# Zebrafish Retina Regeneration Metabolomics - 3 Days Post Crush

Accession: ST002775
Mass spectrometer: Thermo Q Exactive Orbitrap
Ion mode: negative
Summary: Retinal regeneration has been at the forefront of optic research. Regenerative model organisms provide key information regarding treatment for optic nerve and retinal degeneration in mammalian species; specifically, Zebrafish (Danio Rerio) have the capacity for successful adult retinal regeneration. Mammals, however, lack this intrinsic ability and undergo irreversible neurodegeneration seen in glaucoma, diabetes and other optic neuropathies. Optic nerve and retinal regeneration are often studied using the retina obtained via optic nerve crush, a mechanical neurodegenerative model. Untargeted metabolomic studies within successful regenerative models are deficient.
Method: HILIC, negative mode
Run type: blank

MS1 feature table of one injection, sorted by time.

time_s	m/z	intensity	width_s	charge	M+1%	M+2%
835	264.161	3.6e4	12	-	-	-
835	236.871	3.6e4	20	-	-	-
835	164.895	3.6e4	10	-	-	-
835	167.836	3.5e4	9	-	-	-
836	187.061	3.6e4	17	-	-	-
837	132.953	2.4e5	82	-	-	-
837	164.839	6.7e4	16	-	-	-
837	158.949	5.0e4	16	-	-	-
837	169.833	4.4e4	10	-	-	-
837	177.913	3.8e4	14	-	-	-
837	242.873	3.8e4	26	-	-	-
838	131.019	4.5e4	30	-	-	-
839	88.987	4.0e4	18	-	-	-
839	119.024	3.6e4	18	-	-	-
840	131.956	4.4e4	65	-	-	-
840	239.068	4.2e4	21	-	-	-
840	116.024	4.1e4	12	-	-	-
840	206.082	3.5e4	7	-	-	-
840	220.147	3.3e4	8	-	-	-
840	80.011	3.3e4	8	-	-	-
840	191.007	3.3e4	16	-	-	-
841	110.035	4.5e4	35	-	-	-
841	105.045	3.8e4	27	-	-	-
841	392.906	3.4e4	7	-	-	-
842	122.975	4.3e4	25	-	-	-
843	161.943	6.5e4	14	-	-	-
843	134.917	5.6e4	46	-	-	-
843	206.155	3.3e4	8	-	-	-
843	134.035	3.1e4	6	-	-	-
844	164.839	6.2e4	6	-	-	-
844	121.039	5.6e4	85	-	-	-
844	161.893	4.6e4	13	-	-	-
844	239.872	4.4e4	36	-	-	-
844	136.016	4.3e4	47	-	-	-
844	530.467	4.3e4	29	-	-	-
844	299.858	4.3e4	18	-	-	-
844	255.823	4.1e4	32	-	-	-
844	130.095	3.8e4	10	-	-	-
844	170.939	3.7e4	19	-	-	-
844	342.799	3.5e4	14	-	-	-
845	317.780	4.4e4	15	-	-	-
845	177.884	3.6e4	12	-	-	-
845	215.981	3.5e4	12	-	-	-
845	124.003	3.2e4	15	-	-	-
845	215.129	3.1e4	12	-	-	-
845	116.947	2.8e4	7	-	-	-
847	125.035	4.1e4	5	-	-	-
847	201.113	4.1e4	36	-	-	-
847	88.003	4.1e4	14	-	-	-
847	156.912	4.0e4	31	-	-	-
847	146.053	3.3e4	24	-	-	-
848	113.054	2.8e4	4	-	-	-
849	265.938	3.3e4	7	-	-	-
849	429.052	2.9e4	12	-	-	-
850	105.045	3.1e4	7	-	-	-
851	136.862	4.6e4	44	-	-	-
851	97.930	3.6e4	14	-	-	-
851	139.998	3.0e4	10	-	-	-
851	192.078	2.9e4	6	-	-	-
852	161.943	6.0e4	14	-	-	-
852	350.851	3.6e4	12	-	-	-
852	264.161	3.5e4	13	-	-	-
852	339.762	2.8e4	6	-	-	-
853	147.029	1.0e5	142	-	-	-
853	164.839	5.0e4	6	-	-	-
853	90.009	3.7e4	18	-	-	-
853	141.936	3.6e4	5	-	-	-
853	80.011	3.3e4	18	-	-	-
854	138.030	5.1e4	103	-	-	-
854	461.016	3.8e4	20	-	-	-
855	113.035	4.3e4	50	-	-	-
855	148.095	3.6e4	51	-	-	-
856	393.102	4.0e4	12	-	-	-
856	177.884	3.9e4	12	-	-	-
856	172.106	3.9e4	10	-	-	-
856	167.836	3.5e4	12	-	-	-
856	129.030	2.9e4	7	-	-	-
857	202.906	1.0e5	15	-	-	-
857	117.932	8.6e4	12	-	-	-
857	164.839	5.5e4	7	-	-	-
857	116.006	4.5e4	7	-	-	-
857	242.873	4.1e4	5	-	-	-
857	143.964	4.0e4	36	-	-	-
857	149.060	2.9e4	7	-	-	-
858	113.054	3.5e4	8	-	-	-
859	215.877	3.7e4	20	-	-	-
860	161.942	5.4e4	22	-	-	-
860	104.024	3.4e4	8	-	-	-
860	87.019	3.3e4	8	-	-	-
861	116.915	5.1e4	14	-	-	-
861	215.017	4.6e4	17	-	-	-
861	190.859	4.3e4	23	-	-	-
861	88.003	3.8e4	5	-	-	-
861	258.845	3.4e4	16	-	-	-
861	226.109	2.7e4	12	-	-	-
862	96.959	1.9e5	4	-	-	-
862	251.149	4.3e4	14	-	-	-
862	158.925	3.4e4	9	-	-	-
862	429.052	3.3e4	6	-	-	-
863	161.893	4.7e4	23	-	-	-
863	134.035	4.6e4	10	-	-	-
863	134.917	4.3e4	24	-	-	-
863	496.974	4.1e4	16	-	-	-
863	336.797	3.8e4	13	-	-	-
863	125.035	3.4e4	15	-	-	-
863	207.946	3.0e4	15	-	-	-
865	99.044	4.7e4	146	-	-	-
865	97.977	3.7e4	16	-	-	-
866	160.954	3.7e4	15	-	-	-
867	117.932	9.1e4	18	-	-	-
867	112.039	5.0e4	60	-	-	-
867	158.956	4.2e4	20	-	-	-
867	164.895	3.6e4	20	-	-	-
867	111.030	3.4e4	15	-	-	-
868	164.839	6.9e4	13	-	-	-
868	131.956	4.9e4	39	-	-	-
868	163.949	3.6e4	17	-	-	-
868	289.897	3.5e4	14	-	-	-
868	204.904	3.5e4	22	-	-	-
868	158.893	3.4e4	15	-	-	-
868	195.087	3.3e4	36	-	-	-
868	167.065	3.2e4	14	-	-	-
868	116.024	2.6e4	7	-	-	-
870	187.134	4.9e4	47	-	-	-
870	215.129	3.7e4	8	-	-	-
870	498.971	3.7e4	13	-	-	-
870	130.040	3.7e4	18	-	-	-
871	134.080	3.7e4	39	-	-	-
872	168.890	4.1e4	12	-	-	-
872	191.007	3.4e4	21	-	-	-
872	169.833	3.2e4	7	-	-	-
873	166.993	3.8e4	6	-	-	-
873	104.024	3.5e4	10	-	-	-
873	124.051	2.9e4	9	-	-	-
874	149.060	3.1e4	16	-	-	-
875	202.906	9.7e4	27	-	-	-
875	390.295	3.7e4	13	-	-	-
877	172.106	3.8e4	10	-	-	-
877	225.062	3.8e4	8	-	-	-
878	88.003	3.6e4	26	-	-	-
879	249.150	4.3e4	15	-	-	-
879	242.873	4.0e4	12	-	-	-
879	130.095	3.7e4	10	-	-	-
879	113.054	3.2e4	14	-	-	-
879	336.797	3.0e4	6	-	-	-
880	496.974	4.5e4	9	-	-	-
880	185.932	3.2e4	16	-	-	-
881	192.970	4.9e4	6	-	-	-
881	103.003	4.0e4	22	-	-	-
881	236.871	3.8e4	42	-	-	-
881	124.003	3.7e4	13	-	-	-
881	251.149	3.5e4	9	-	-	-
881	183.102	3.0e4	7	-	-	-
881	116.034	2.8e4	8	-	-	-
882	90.009	3.7e4	14	-	-	-
882	247.171	3.5e4	9	-	-	-
882	257.820	3.5e4	24	-	-	-
883	148.095	4.5e4	14	-	-	-
883	190.859	3.7e4	21	-	-	-
884	166.835	3.1e4	6	-	-	-
886	117.932	9.0e4	4	-	-	-
887	184.937	4.1e4	38	-	-	-
887	293.892	3.4e4	25	-	-	-
887	136.040	2.8e4	8	-	-	-
888	134.080	3.9e4	12	-	-	-
889	353.217	4.7e4	18	-	-	-
890	96.969	3.6e4	7	-	-	-
890	258.845	3.1e4	7	-	-	-
892	116.930	1.5e5	12	-	-	-
892	393.102	5.1e4	28	-	-	-
893	170.939	3.9e4	36	-	-	-
893	99.044	3.7e4	8	-	-	-
893	116.934	3.7e4	9	-	-	-
894	530.467	3.7e4	7	-	-	-
894	253.145	3.5e4	7	-	-	-
895	260.863	3.4e4	16	-	-	-
897	257.948	3.5e4	9	-	-	-
